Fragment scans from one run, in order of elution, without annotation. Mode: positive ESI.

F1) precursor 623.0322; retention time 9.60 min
  269.9360  4
  289.9413  7
  291.9390  4
  331.9540  11
  351.9582  8
  393.9691  22
  395.9652  4
  413.9732  15
  415.9713  16
  455.9861  21
  457.9842  7
  475.9922  19
  477.9875  39
  478.9854  6
  540.0048  100
  541.0067  11
  558.0168  37
  623.0308  95

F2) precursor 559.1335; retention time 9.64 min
  223.0595  8
  224.0548  11
  225.0412  23
  226.0347  8
  226.0600  8
  227.0433  17
  267.9946  6
  285.0176  11
  287.0085  11
  299.0591  9
  300.0633  10
  301.0495  15
  305.0243  13
  355.0633  7
  358.0492  10
  375.0783  8
  517.2792  12
  559.1324  100

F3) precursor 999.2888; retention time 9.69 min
  223.0631  21
  239.0969  14
  285.0067  15
  297.0819  14
  299.0640  38
  300.0622  16
  355.0695  100
  356.0756  45
  357.0659  14
  359.0275  46
  371.1013  48
  372.0982  15
  373.0855  28
  374.0830  11
  429.0914  39
  430.0946  12
  431.0836  13
  445.1208  12

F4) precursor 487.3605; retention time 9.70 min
  121.0614  5
  173.1130  6
  178.9659  6
  203.0550  5
  222.0179  6
  232.9926  7
  255.1490  5
  426.3396  7
  444.3506  9
  485.3474  7
  487.3633  100

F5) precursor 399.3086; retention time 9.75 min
  213.0560  4
  216.1917  4
  225.1565  4
  231.1471  5
  236.1279  6
  265.1501  6
  275.0635  5
  291.1717  7
  306.1885  5
  311.1477  4
  336.2280  15
  381.3543  4
  399.3073  100

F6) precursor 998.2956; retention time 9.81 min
  167.0597  20
  223.0624  47
  239.1046  28
  285.0154  24
  299.0627  94
  300.0783  23
  355.0724  100
  356.0641  38
  357.0801  19
  359.0408  61
  360.0368  21
  371.1102  74
  372.1084  28
  373.0758  39
  429.0971  44
  430.0878  25
  430.1198  19
  445.1264  26

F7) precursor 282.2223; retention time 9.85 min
  105.0721  4
  106.0707  3
  118.0691  3
  134.0977  68
  135.0995  7
  152.0576  6
  169.0941  3
  175.1292  3
  201.0817  3
  210.1267  13
  211.1384  12
  212.1400  4
  238.1060  5
  240.0915  4
  241.0744  4
  251.9231  3
  280.1151  3
  282.2237  100

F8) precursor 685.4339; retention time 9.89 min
  215.1336  3
  227.0275  4
  254.2979  2
  281.2470  2
  284.9885  2
  295.1273  2
  333.1393  2
  353.2152  2
  353.2687  26
  354.2712  5
  403.3546  2
  437.2160  2
  553.3393  2
  613.3284  2
  685.4422  100

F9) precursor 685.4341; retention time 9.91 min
  283.2773  1
  353.2714  11
  354.2783  5
  355.1508  2
  439.2110  2
  495.2520  2
  599.2894  2
  608.4200  2
  609.4118  2
  685.4414  100

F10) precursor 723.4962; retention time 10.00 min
  439.2054  7
  495.2707  46
  496.2802  8
  497.2630  7
  497.2932  4
  551.3213  38
  552.3287  15
  553.3364  6
  607.3883  21
  608.3915  10
  608.4193  11
  609.4114  3
  663.4661  19
  664.4512  10
  685.4321  100
  686.4427  26
  703.4639  3
  721.5012  14

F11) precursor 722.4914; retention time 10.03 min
  229.1717  6
  383.1399  6
  427.1621  7
  439.1976  29
  440.2145  19
  495.2625  92
  496.2726  19
  497.2693  12
  551.3245  100
  552.3299  31
  607.3914  77
  608.4009  35
  609.3939  10
  663.4514  34
  664.4399  13
  665.4630  6
  685.4284  94
  686.4315  10

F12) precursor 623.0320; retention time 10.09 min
  269.9372  5
  289.9432  6
  290.9285  5
  331.9530  11
  351.9614  8
  353.9561  5
  373.9628  5
  393.9705  25
  413.9767  15
  415.9739  17
  455.9880  18
  457.9834  7
  475.9942  21
  477.9889  41
  540.0065  100
  541.0082  10
  558.0173  32
  623.0312  91

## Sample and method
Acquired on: maXis
Material: sulfonamide standard mix
Method: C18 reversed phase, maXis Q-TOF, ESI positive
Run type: standard
Title: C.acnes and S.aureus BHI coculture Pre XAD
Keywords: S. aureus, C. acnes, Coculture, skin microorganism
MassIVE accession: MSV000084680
